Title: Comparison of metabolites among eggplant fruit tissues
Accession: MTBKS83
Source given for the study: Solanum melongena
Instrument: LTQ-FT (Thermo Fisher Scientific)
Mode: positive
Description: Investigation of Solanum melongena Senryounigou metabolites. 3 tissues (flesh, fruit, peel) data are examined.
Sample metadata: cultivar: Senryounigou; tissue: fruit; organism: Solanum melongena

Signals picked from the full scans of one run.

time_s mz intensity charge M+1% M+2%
2641 709.447 9.4e2 - - -
2644 338.334 2.1e3 - - -
2644 1494.519 1.4e3 - - -
2644 379.030 8.5e2 - - -
2644 376.009 6.8e2 - - -
2646 613.470 1.1e3 - - -
2646 839.451 7.0e2 - - -
2646 235.169 6.4e2 - - -
2649 506.324 2.0e3 - - -
2649 338.350 1.9e3 - - -
2649 377.044 1.5e3 - - -
2649 1119.630 9.0e2 - - -
2649 810.348 7.0e2 - - -
2651 810.371 1.5e3 - - -
2651 1123.817 1.1e3 - - -
2651 304.638 9.9e2 - - -
2651 378.050 7.7e2 - - -
2651 625.290 5.9e2 - - -
2654 551.854 2.0e3 - - -
2654 1123.759 1.1e3 - - -
2657 856.526 1.4e3 - - -
2657 810.962 1.1e3 - - -
2657 169.169 9.1e2 - - -
2657 1125.602 6.9e2 - - -
2657 378.056 5.8e2 - - -
2660 338.346 2.9e3 - - -
2660 380.038 1.2e3 - - -
2660 709.463 6.5e2 - - -
2660 573.494 5.5e2 - - -
2663 1125.715 1.4e3 - - -
2663 709.499 1.3e3 - - -
2663 338.326 1.0e3 - - -
2663 745.465 1.0e3 - - -
2663 339.338 6.9e2 - - -
2663 1139.532 6.0e2 - - -
2665 378.016 2.0e3 - - -
2665 338.330 1.1e3 - - -
2665 338.352 1.1e3 - - -
2665 1140.569 1.1e3 - - -
2665 1135.751 9.8e2 - - -
